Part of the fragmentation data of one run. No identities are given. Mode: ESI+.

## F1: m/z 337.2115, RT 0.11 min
337.214 60
279.095 6
59.063 100

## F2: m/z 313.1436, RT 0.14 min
313.146 59
205.085 29
149.023 100
91.055 67

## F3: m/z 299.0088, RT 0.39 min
299.009 50
217.092 23
217.003 8
211.094 5
186.996 10
135.003 100
130.936 5

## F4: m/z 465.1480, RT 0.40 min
465.151 21
301.141 100
186.994 15
104.992 6

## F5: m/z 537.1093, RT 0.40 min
301.141 100

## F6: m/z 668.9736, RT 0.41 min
668.974 100
586.976 12
433.004 30
422.966 9
351.002 12
268.999 81
186.995 30
104.992 6

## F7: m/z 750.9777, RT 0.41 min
750.978 100
748.573 4
668.976 15
586.961 19
515.009 19
514.977 3
433.006 57
422.965 6
351.004 4
269.001 56
186.995 15
104.991 3

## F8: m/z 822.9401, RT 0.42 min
822.934 100
762.879 4
740.939 5
586.967 32
504.969 12
422.963 34
351.005 3
350.991 3
268.998 51
186.996 20

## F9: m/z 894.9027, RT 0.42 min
894.909 100
834.897 5
576.962 11
576.928 40
508.994 4
422.967 88
344.985 8
341.063 9
258.954 17
186.994 20

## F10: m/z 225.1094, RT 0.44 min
225.108 100
208.159 16
207.140 5
207.104 6
207.095 5
193.079 2
184.074 1
165.006 5
164.991 1
164.964 1
164.915 5
150.066 2
149.099 3
135.040 6
124.020 3
104.994 8
82.999 2
74.069 2
73.065 4

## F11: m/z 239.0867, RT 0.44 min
222.159 53
221.094 26
204.119 76
180.977 54
179.101 24
179.075 24
163.075 45
157.082 100
146.071 43
121.104 20
105.031 73
98.977 35

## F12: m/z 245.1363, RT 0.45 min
227.186 32
185.096 100
184.961 67
105.073 14

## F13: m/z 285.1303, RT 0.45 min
285.133 100
267.159 14
244.111 5
227.098 2
203.106 6
202.967 10
147.060 5
147.048 5
120.966 10
59.061 2

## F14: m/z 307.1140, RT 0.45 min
307.114 100
265.123 9
225.114 21
225.083 12
147.046 3
145.057 2
119.087 4
102.130 5
88.110 5
59.062 1

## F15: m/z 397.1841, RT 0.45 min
397.189 100
380.217 6
380.170 13
362.173 9
309.145 11
279.150 3
277.178 11
267.120 5
207.106 10
207.092 5
160.950 2
148.047 8
147.048 6
123.046 8
59.064 10

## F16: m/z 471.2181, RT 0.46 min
471.216 19
427.044 100
367.095 41
345.027 11
345.011 24
329.111 15
302.972 20
263.021 27
59.063 31

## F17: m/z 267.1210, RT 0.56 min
249.186 100
164.960 22
164.947 7
149.019 7
147.065 21
129.058 7
121.063 6
98.982 40
69.036 19

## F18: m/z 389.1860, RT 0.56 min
389.183 100
129.062 2
122.069 2
121.067 5
107.074 8
106.074 20
105.069 36
88.114 11
77.040 2

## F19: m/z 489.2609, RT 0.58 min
415.204 4
387.174 6
368.987 7
105.071 6
103.130 12
103.087 100
102.129 41
74.099 7
59.063 4

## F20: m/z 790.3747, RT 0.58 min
790.385 31
404.206 69
387.180 100
267.122 8
105.070 5

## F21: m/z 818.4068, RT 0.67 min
818.402 31
432.236 54
415.211 100
404.216 6
387.179 33
135.081 5
119.084 9

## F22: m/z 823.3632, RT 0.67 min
823.367 36
437.193 100
409.161 27

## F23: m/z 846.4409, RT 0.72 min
846.443 35
432.237 58
415.211 100
281.137 6
119.085 10

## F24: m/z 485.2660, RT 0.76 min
485.267 100
468.176 1
409.245 2
71.062 25

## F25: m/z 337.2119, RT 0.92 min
279.095 4
216.948 5
59.062 100

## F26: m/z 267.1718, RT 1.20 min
267.173 62
211.108 31
164.954 22
155.046 24
98.984 100
80.974 5

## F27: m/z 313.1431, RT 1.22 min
313.146 69
239.068 6
205.086 30
149.023 100
91.055 79

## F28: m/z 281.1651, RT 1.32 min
281.162 35
265.017 9
248.996 6
248.984 6
207.093 24
206.091 7
151.028 100
150.026 71
149.021 56
123.030 6
121.032 8

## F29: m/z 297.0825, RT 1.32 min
281.048 40
280.164 48
265.027 4
248.992 11
209.077 5
206.088 17
150.027 92
149.024 100

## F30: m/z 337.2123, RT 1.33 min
337.216 63
279.095 11
59.063 100

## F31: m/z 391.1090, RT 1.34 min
299.079 8
283.049 20
279.150 10
225.062 14
224.071 5
223.062 11
209.027 6
208.033 8
207.035 8
167.035 12
149.023 100

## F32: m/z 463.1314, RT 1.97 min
463.133 18
446.129 4
445.121 13
429.091 4
371.100 29
355.068 29
341.015 6
297.081 37
281.052 100
266.996 12
265.022 7
223.063 56
207.032 41
190.998 5
149.045 8

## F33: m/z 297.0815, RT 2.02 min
297.079 6
281.051 64
280.164 32
265.018 20
248.988 12
206.095 27
205.083 7
150.027 91
149.023 100

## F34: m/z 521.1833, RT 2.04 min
521.184 100
510.359 14
510.340 9
504.327 5
504.289 2
492.328 2
473.264 6
433.273 3
184.072 5
104.105 3
59.063 40

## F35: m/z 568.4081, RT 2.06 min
568.410 13
510.356 100
492.343 6
184.073 11

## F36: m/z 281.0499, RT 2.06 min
281.052 100
265.020 30
248.989 25
207.095 22
207.031 9
206.089 3
205.014 3
197.107 7
191.009 3
151.027 81
150.027 62
149.023 46

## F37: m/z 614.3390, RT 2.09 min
614.340 98
554.320 6
532.338 100
473.268 40
451.218 26
336.129 10
335.132 6
104.110 6

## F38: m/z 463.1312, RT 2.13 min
463.131 19
445.119 11
429.082 6
371.103 33
355.072 33
341.013 6
297.084 39
281.051 100
266.997 13
265.018 8
223.063 63
207.032 35
191.001 6
149.046 8

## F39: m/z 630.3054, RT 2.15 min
570.273 5
548.296 33
532.366 16
532.347 98
532.322 60
531.273 14
527.207 100
527.180 23
527.157 9
510.349 8
504.980 18
482.272 9
473.270 66
327.282 29
281.059 14
262.084 7
203.002 32
104.108 17
99.094 4

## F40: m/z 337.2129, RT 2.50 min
337.212 55
279.093 4
59.063 100

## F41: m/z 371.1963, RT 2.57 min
371.197 100
354.344 5
268.978 32
266.994 4
166.953 4
129.053 7
111.043 5
88.111 4
59.063 70

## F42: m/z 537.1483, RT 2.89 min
537.156 22
519.146 6
474.885 4
445.131 6
371.102 100
355.069 72
297.083 7
282.047 6
281.049 24
267.000 28
223.063 23
207.031 5

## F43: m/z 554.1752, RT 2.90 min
554.176 28
537.150 11
519.140 6
371.102 100
355.071 74
297.083 6
281.052 25
266.999 21
223.064 29
207.032 11

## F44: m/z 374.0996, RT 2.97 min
358.080 100
358.063 87
357.305 22
357.277 89
339.222 21
326.345 28
321.211 7
284.043 11
269.996 77
268.016 6
268.000 31
253.973 43
252.957 6
121.106 4
104.985 8
88.115 51
73.051 20
59.063 19

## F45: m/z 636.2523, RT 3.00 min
636.256 100
619.426 2
601.086 9
576.126 3
576.099 5
541.098 2
541.047 29
525.015 43
524.957 2
463.000 23
451.002 2
446.982 6
446.969 12
384.955 11
100.113 24

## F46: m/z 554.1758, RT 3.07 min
554.174 31
537.148 10
519.140 6
371.102 100
355.070 67
297.083 6
281.050 24
266.999 18
223.064 27
207.033 9

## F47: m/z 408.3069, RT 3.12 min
408.311 100
406.290 13
391.342 6
391.284 29
362.304 29
279.159 7
266.174 34
250.177 85
248.163 7
222.184 4
221.175 59
220.166 7
206.153 7
195.123 3
192.136 6
178.121 8
167.033 5
164.105 6
150.089 4
149.024 43
94.027 4
81.020 9

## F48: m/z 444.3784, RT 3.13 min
444.380 100
427.322 2
384.263 1
310.215 9
309.212 2
59.062 29

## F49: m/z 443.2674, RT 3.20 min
443.268 100
383.245 13
309.210 99

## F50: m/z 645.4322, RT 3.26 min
645.432 23
367.283 14
301.141 100

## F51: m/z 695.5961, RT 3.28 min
695.604 34
580.544 5
351.309 100

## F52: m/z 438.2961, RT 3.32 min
438.296 26
421.271 100
169.025 67
113.000 13

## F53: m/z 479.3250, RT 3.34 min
479.324 100
89.116 21
88.113 80
59.062 23

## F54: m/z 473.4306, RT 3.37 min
473.426 100
415.270 7
414.258 6
413.265 92
338.202 4
301.137 24
195.096 4
88.112 94
88.076 4
59.062 5

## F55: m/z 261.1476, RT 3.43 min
261.144 34
201.060 11
160.038 14
160.001 17
159.035 63
159.001 44
141.012 15
141.002 4
140.001 19
99.981 12
98.976 100
54.988 6

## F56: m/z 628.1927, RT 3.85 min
628.195 64
611.169 6
593.158 9
445.120 31
429.090 17
371.102 100
355.071 89
341.018 20
297.083 8
281.051 21
267.000 20
223.064 27
207.032 7

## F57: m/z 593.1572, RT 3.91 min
593.159 64
577.123 10
415.032 15
355.069 100
339.041 5
281.049 27
266.999 24
221.086 15

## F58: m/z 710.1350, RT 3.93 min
710.133 58
675.137 4
675.093 18
650.124 22
650.088 9
615.081 20
615.051 24
599.066 9
599.044 16
599.018 16
537.018 100
462.996 6
197.080 16
135.063 24
100.113 45

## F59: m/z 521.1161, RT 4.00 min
521.121 31
519.483 9
503.115 9
458.908 6
430.075 8
400.984 5
400.950 4
398.898 4
342.016 8
299.062 18
297.093 7
281.054 100
265.015 9
223.064 61
207.031 35
131.169 4

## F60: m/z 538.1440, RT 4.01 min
538.145 33
521.117 37
503.109 9
299.062 14
297.082 21
281.051 100
223.063 71
207.032 36

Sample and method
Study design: Aedes albopictus were reared under short-day (diapause-inducing) or long-day (diapause-averting) photoperiod. Eggs were snap-frozen 11 days after oviposition. The study compares metabolomic and lipidomic profiles of diapausing and non-diapausing eggs.
Run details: method: QTOF positive mode; run type: standard; material: lipid standards
Project: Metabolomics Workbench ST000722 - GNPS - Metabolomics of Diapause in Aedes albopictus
